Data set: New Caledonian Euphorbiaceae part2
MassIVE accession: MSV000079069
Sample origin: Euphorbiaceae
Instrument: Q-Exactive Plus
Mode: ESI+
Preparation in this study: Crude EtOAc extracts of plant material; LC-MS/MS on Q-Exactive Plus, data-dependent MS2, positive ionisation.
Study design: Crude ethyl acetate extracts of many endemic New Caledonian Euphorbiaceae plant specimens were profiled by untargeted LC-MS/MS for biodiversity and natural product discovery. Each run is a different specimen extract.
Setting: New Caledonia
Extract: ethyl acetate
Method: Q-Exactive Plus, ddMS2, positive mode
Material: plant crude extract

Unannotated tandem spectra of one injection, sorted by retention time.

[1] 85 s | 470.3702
strong (>30%): 114.0916 209.1649 227.1753 244.2019 322.2488 340.2587 357.2859 470.3700
medium (5-30%): 96.0812 113.1075 131.1181 226.1915 228.1592 228.1790 339.2760 358.2875 452.3593 453.3428
weak (<5%): 69.0704 115.0951 210.1492 210.1685

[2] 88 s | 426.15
strong (>30%): 293.0995
medium (5-30%): 91.0544 175.0166 283.0983 294.1038
weak (<5%): 157.0072 275.0751

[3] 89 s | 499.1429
strong (>30%): 167.0341 347.0944 499.1391
medium (5-30%): 203.0531 259.0796
weak (<5%): 348.0957 483.3332

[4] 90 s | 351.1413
strong (>30%): 351.1412
medium (5-30%): 79.0216 245.9303 263.9426 273.9251
weak (<5%): 107.0099

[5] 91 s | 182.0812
strong (>30%): 108.0810 125.0598 126.0550 136.0757 164.0704 182.0811
medium (5-30%): 67.0548 79.0548 81.0703 84.9600 95.0494 97.0651 102.9484 109.0652 113.9639 114.9484 126.0913 154.0862 155.9748 159.0065 165.0739 177.9562

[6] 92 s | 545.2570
strong (>30%): 545.2570
medium (5-30%): 335.0945
weak (<5%): 185.0298 275.0729 335.1359 336.0986 413.2142

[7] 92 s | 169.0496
strong (>30%): 141.0545 169.0494
medium (5-30%): 81.0340 83.0496 109.0286 126.0312 134.9198
weak (<5%): 81.0704 93.0702 99.0444 111.0444 123.1171 133.1010 142.0580 151.1119 154.0258

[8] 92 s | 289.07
strong (>30%): 123.0443 139.0390 163.0390
medium (5-30%): 151.0392 205.0495 271.0603
weak (<5%): 124.0463 135.0444 145.0283 187.0393 197.0592 243.0654 245.0448

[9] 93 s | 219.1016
strong (>30%): 174.0676 189.0911 201.0911 219.1016
medium (5-30%): 129.0699 131.0857 134.9563 141.0699 157.0649 158.0729 159.0068 159.0805 169.0647 170.0728 175.0751 186.0677 190.0946 191.1067 192.9622
weak (<5%): 157.0112 159.1166 161.0961

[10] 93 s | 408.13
strong (>30%): 106.0290 109.0287 124.0394 268.0814
medium (5-30%): 69.0340 81.0340 85.0287 127.0391 141.0546
weak (<5%): 78.0343 97.0287 99.0444 250.0708 269.0859 349.1840

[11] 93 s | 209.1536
strong (>30%): 55.0549 83.0497 83.0861 93.0703 107.0859 109.1014 121.1014 151.1117 167.1431 203.9385
medium (5-30%): 69.0342 95.0496 95.0859 109.0651 123.1171 125.0963 133.1012 149.1326 153.0913 163.1480 185.9276 209.1533

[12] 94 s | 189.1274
strong (>30%): 156.0934 171.1168 189.1274
medium (5-30%): 79.0219 105.0701 119.0858 131.0851 133.1013 143.0856 144.9473 145.1013 147.0806 147.1169 159.1170 161.1322 172.1203 174.0676 174.1039
weak (<5%): 69.0341 107.0857 129.0698 133.0648

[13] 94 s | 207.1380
strong (>30%): 85.0289 123.1169 147.1167 207.1378
medium (5-30%): 81.0703 95.0858 98.9758 105.0702 107.0858 109.1015 119.0856 121.1014 123.0806 125.0599 145.1011 147.0804 149.0960 151.0754 156.0936 171.1171 184.9692 189.1273

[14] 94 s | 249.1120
strong (>30%): 131.0856 159.0804 187.0754 189.0908 204.0779 249.1120
medium (5-30%): 129.0699 141.0695 143.0852 144.0568 145.0647 157.0649 161.0960 169.0760 170.0723 171.0804 173.0598 188.9247 199.0757 203.0703 216.0780 231.1015

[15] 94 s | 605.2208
strong (>30%): 443.1676 605.2205
medium (5-30%): 185.0421 283.1211 427.1289 428.1400 442.1606
weak (<5%): 82.9276 371.2319 392.3955 411.1407 444.1708

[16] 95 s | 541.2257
strong (>30%): 541.2252
medium (5-30%): 63.9044 335.0948 409.1837
weak (<5%): 214.0859 219.1011 317.0863 410.1829 417.1382 523.2158

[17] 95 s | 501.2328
strong (>30%): 69.0342 85.0288 97.0288 115.0392 123.1170 125.0598 207.1381
medium (5-30%): 57.0343 109.1013 127.0392 139.0751 189.1274 225.1483 239.0921 321.1699
weak (<5%): 109.0291 126.0630 147.1172 149.0962 151.0753 208.1417 335.0956

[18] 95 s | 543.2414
strong (>30%): 543.2411
medium (5-30%): 335.0948 411.1982
weak (<5%): 185.0299 275.0729 336.0981 393.1789 513.2294 525.2305 526.2292

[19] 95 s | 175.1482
strong (>30%): 119.0858 133.1013 175.1482
medium (5-30%): 69.0705 81.0704 95.0859 105.0702 147.1169
weak (<5%): 55.0550 83.0861 91.0545 93.0704 107.0859 120.0889 121.1014 132.9585 134.1045 160.1246 173.1322

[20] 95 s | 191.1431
strong (>30%): 107.0858 109.1015 131.0858 133.1012 135.0805 173.1326 191.1430
medium (5-30%): 61.0113 63.9029 71.0498 93.0703 95.0860 105.0703 109.0652 119.0858 121.1014 123.0806 145.1013 147.1170 149.0962 149.1324 158.1092

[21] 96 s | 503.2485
strong (>30%): 85.0289 109.0651 135.0804 191.1431
medium (5-30%): 55.0184 57.0343 69.0341 73.0291 97.0288 115.0392 127.0393 133.0496 173.1322 341.9810
weak (<5%): 61.0290

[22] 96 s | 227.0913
strong (>30%): 73.0290 140.0467 155.0702 181.0494
medium (5-30%): 123.0441 182.0530 209.0807
weak (<5%): 55.0185

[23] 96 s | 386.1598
strong (>30%): 70.0657 177.0546
medium (5-30%): 123.0443 165.0545 329.1025
weak (<5%): 114.0915 147.0445

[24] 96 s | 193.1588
strong (>30%): 81.0704 83.0497 193.1587
medium (5-30%): 55.0550 67.0549 69.0705 79.0547 93.0703 95.0859 105.0702 107.0858 109.0651 109.1015 111.0809 119.0857 121.1014 123.0806 123.1170 133.1012 135.1169 137.0961 175.1481

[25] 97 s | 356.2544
strong (>30%): 114.0916
medium (5-30%): 85.0653 96.0812 113.0600 131.1180 190.1225 208.1332 227.1754 244.2018

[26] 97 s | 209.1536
strong (>30%): 109.0651
medium (5-30%): 55.0186 71.0498 93.0703 95.0495 99.0444 110.0684 133.1012 135.0806 149.0596 153.0910 177.0545 181.0493 191.0704 191.1433
weak (<5%): 57.0706 81.0705 107.0859 121.0651 145.0281 203.9384 209.1531

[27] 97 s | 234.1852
strong (>30%): 234.1851
medium (5-30%): 69.0705 83.0497 96.0812 108.0810 136.1121 137.0961 160.1120 178.1226
weak (<5%): 81.0704 93.0701 95.0859 105.0700 107.0856 114.0916 119.0859 121.1014 122.0966 133.1010 150.1275 179.1259 216.1751

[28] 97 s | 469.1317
strong (>30%): 317.0842 469.1316
medium (5-30%): 175.0366 185.0416 229.0689 318.0878 337.0894

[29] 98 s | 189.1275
strong (>30%): 156.0934 171.1168 189.1274
medium (5-30%): 69.0341 105.0702 119.0856 131.0858 133.1012 143.0858 145.1012 147.0803 147.1168 159.1168 172.1204 174.1039
weak (<5%): 79.0217 117.0699 133.0653 144.9471 157.0970 161.0962 161.1329

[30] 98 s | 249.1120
strong (>30%): 131.0856 159.0805 187.0754 204.0781 249.1121
medium (5-30%): 129.0701 143.0854 144.0569 145.0649 157.0649 161.0961 170.0722 171.0805 173.0600 188.0796 189.0909 199.0752 203.0699 205.0846 216.0780 221.1171 231.1018

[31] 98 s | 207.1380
strong (>30%): 85.0289 95.0859 105.0702 107.0859 119.0857 121.1014 123.0806 123.1169 133.1013 145.1012 147.0806 147.1169 149.0961 161.1325 184.9694 189.1274 207.1378
medium (5-30%): 98.9757 109.0651 131.0856 156.0934 163.1118

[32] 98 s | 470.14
strong (>30%): 317.0842
medium (5-30%): 175.0365 185.0421 229.0677 245.0848 263.0953 318.0874 337.0897 470.1345
weak (<5%): 319.0887 338.0922

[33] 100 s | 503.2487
strong (>30%): 69.0341 87.0446 97.0288 109.0651 115.0393 135.0804 191.1431
medium (5-30%): 57.0342 85.0290 133.0497 173.1326
weak (<5%): 153.0917 335.0939

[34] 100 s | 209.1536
strong (>30%): 109.0651
medium (5-30%): 71.0498 95.0496 99.0444 133.1011 135.0804 153.0909 191.1431
weak (<5%): 57.0706 81.0704 93.0701 107.0856 109.1011 110.0684 111.0807 151.1120 173.1325 209.1534

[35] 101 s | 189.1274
strong (>30%): 156.0934 171.1168 189.1274
medium (5-30%): 105.0702 119.0857 133.1011 143.0855 145.1011 147.0804 147.1169 159.1168 172.1200 174.1040
weak (<5%): 69.0340 131.0859 144.9472

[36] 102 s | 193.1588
strong (>30%): 81.0704 83.0497
medium (5-30%): 55.0550 67.0549 69.0705 79.0547 93.0703 95.0859 105.0703 107.0858 109.0651 109.1015 111.0807 119.0858 121.1014 123.0806 123.1169 133.1012 135.1169 137.0961 175.1483 193.1589

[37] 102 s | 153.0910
strong (>30%): 95.0496 109.0651 111.0807
medium (5-30%): 81.0704 93.0703 107.0858 135.0805 153.0910
weak (<5%): 79.0548 110.0684 121.0286

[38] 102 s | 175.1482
strong (>30%): 119.0857 133.1012 175.1482
medium (5-30%): 69.0705 81.0704 91.0546 93.0702 95.0859 105.0702 107.0859 132.9583 147.1169
weak (<5%): 55.0550 57.0706 67.0549 83.0861 120.0882 121.1015 131.0854 132.0886 134.1038 150.9691

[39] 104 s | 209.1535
strong (>30%): 109.0651
medium (5-30%): 95.0496 99.0444 133.1013 135.0806 153.0911 191.1430 209.1538
weak (<5%): 57.0707 71.0497 81.0703 93.0705 107.0861 110.0682 111.0806 123.0806 151.1120 173.1324

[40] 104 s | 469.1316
strong (>30%): 317.0843 469.1311
medium (5-30%): 175.0364 229.0686 318.0877 337.0900
weak (<5%): 65.8953 185.0427

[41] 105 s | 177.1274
strong (>30%): 71.0497 95.0859 107.0858 109.0651 121.1013 159.1168 177.1273
medium (5-30%): 69.0705 81.0704 93.0703 105.0702 109.1013 117.0335 119.0857 128.9511 131.0857 133.1014 135.0802 135.1170 144.0931 145.0283 149.0597

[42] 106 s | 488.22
strong (>30%): 335.0945
medium (5-30%): 333.0784 336.0979 355.1727 488.2187

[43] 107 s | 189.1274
strong (>30%): 156.0934 171.1168 189.1274
medium (5-30%): 105.0702 119.0857 131.0858 133.1013 143.0857 144.9474 145.1013 147.0806 147.1169 159.1168 161.0961 172.1201 174.1038
weak (<5%): 69.0340 79.0217 84.0448 107.0858 161.0595 161.1327

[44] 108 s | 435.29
strong (>30%): 435.2942
medium (5-30%): 195.0289 219.0290
weak (<5%): 85.0292 147.0441 165.0183 177.0186 183.0289 191.0342 196.0322 231.0289 243.0287 249.0388 261.0399 285.0754 297.0783 339.0861 351.0875

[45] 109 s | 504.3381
strong (>30%): 89.0602
medium (5-30%): 133.0858
weak (<5%): 87.0445

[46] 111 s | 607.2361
strong (>30%): 189.0521 445.1829
medium (5-30%): 190.0584 429.1511 444.1757 446.1868 607.2361
weak (<5%): 430.1591

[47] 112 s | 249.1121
strong (>30%): 131.0856 159.0804 187.0753 189.0910 204.0781 249.1120
medium (5-30%): 129.0700 141.0698 143.0858 145.0649 157.0648 160.0836 161.0960 169.0761 170.0724 171.0801 173.0597 199.0749 205.0848 216.0782 221.1169 231.1015

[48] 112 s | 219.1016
strong (>30%): 131.0856 159.0805 174.0675 189.0910 201.0909 219.1015
medium (5-30%): 129.0700 141.0700 157.0649 158.0726 159.0066 169.0646 170.0724 175.0751 186.0676 190.0942 191.1064 192.9625
weak (<5%): 134.9563 157.0110 161.0959 202.0942

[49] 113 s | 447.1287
strong (>30%): 179.0339 205.0495 233.0444
medium (5-30%): 163.0391 197.0443 219.0656 234.0482 245.0447 263.0542 275.0543 315.0860 327.0861
weak (<5%): 137.0235 165.0545 191.0340 209.0441 247.0600 257.0443 285.0752

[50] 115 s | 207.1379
strong (>30%): 85.0289 123.1170 207.1379
medium (5-30%): 63.9293 81.0704 99.0443 105.0701 107.0859 109.1015 119.0858 121.1015 123.0806 125.0598 147.0805 147.1168 149.0961 151.0753 161.1323 165.0911 165.1274 184.9691 189.1273

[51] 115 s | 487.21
strong (>30%): 487.2150
medium (5-30%): 335.0948 343.0121 355.1725 361.0232
weak (<5%): 64.0382 64.0420 98.9757 275.0738 325.0028 333.0789 336.0992 356.1757 358.9850 359.9879 362.0262 379.0352

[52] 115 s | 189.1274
strong (>30%): 147.1169 171.1169 189.1274
medium (5-30%): 69.0340 84.0449 105.0701 107.0860 119.0858 129.0701 131.0856 133.1017 143.0855 144.9469 145.1011 147.0804 156.0932 159.1169 161.0961 161.1323 172.1203 174.0674 174.1044

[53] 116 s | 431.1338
strong (>30%): 179.0339 205.0495 233.0444 245.0444 275.0548
medium (5-30%): 147.0441 197.0446 219.0650 234.0474 247.0601 257.0445 263.0548 293.0654 299.0912 365.1018
weak (<5%): 64.0057 180.0372 246.0479 300.0947 311.0892 353.1014

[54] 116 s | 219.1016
strong (>30%): 174.0676 189.0910 201.0910 219.1014
medium (5-30%): 63.9583 129.0700 131.0856 134.9563 141.0698 145.1009 150.9513 157.0106 157.0647 159.0066 159.0804 159.1168 169.0649 175.0751 186.0676 190.0951 191.1065 192.9619

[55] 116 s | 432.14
strong (>30%): 179.0337 205.0493 233.0442 245.0441 275.0546
medium (5-30%): 147.0440 180.0371 197.0443 206.0528 219.0651 234.0475 246.0474 247.0602 257.0441 263.0546 264.0584 276.0577 293.0649 299.0910 300.0945 365.1013
weak (<5%): 258.0476

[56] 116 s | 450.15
strong (>30%): 287.0548 288.0581
medium (5-30%): 85.0289 289.0603
weak (<5%): 69.0341 97.0288 209.0444 233.0445

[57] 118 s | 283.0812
strong (>30%): 121.0285
medium (5-30%): 69.0341 81.0340 85.0289 109.0286 139.0389
weak (<5%): 95.0496 97.0287 122.0319

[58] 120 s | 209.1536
strong (>30%): 71.0497 107.0859 109.0651 109.1013 121.1014 133.1012 139.1117 149.1324 151.1118 163.1481 167.1429 173.1325 191.1430 203.9385 209.1535
medium (5-30%): 83.0497 93.0702 95.0497 95.0858 97.0651 123.1170 149.0960

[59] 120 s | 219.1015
strong (>30%): 131.0856 159.0067 159.0805 174.0674 189.0910 201.0910 219.1014
medium (5-30%): 105.0702 107.0857 129.0705 134.9560 141.0696 145.1011 150.9508 157.0110 157.0646 159.1167 169.0647 173.1326 186.0672 192.9620 201.1634

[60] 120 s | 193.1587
strong (>30%): 81.0703 83.0496 109.1013 119.0857 133.1011 135.1170 175.1483 193.1586
medium (5-30%): 55.0550 69.0705 93.0703 95.0858 105.0702 107.0858 109.0652 121.1013 123.0806 123.1169 133.0650 135.0441 137.0961 147.1167

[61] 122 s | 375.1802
strong (>30%): 137.0597 163.0753 167.0702
medium (5-30%): 107.0495 131.0491 135.0802 151.0755 175.0751
weak (<5%): 103.0546 133.0647 193.0859

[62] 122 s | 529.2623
strong (>30%): 529.2620
medium (5-30%): 335.0945
weak (<5%): 105.9531 174.0774 275.0740 387.7768 397.2188 491.6911

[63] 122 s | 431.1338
strong (>30%): 205.0495 233.0444
medium (5-30%): 147.0440 179.0338 197.0443 234.0477 245.0443 263.0547 275.0548 311.0927
weak (<5%): 191.0338 219.0651 247.0596 293.0651 299.0913
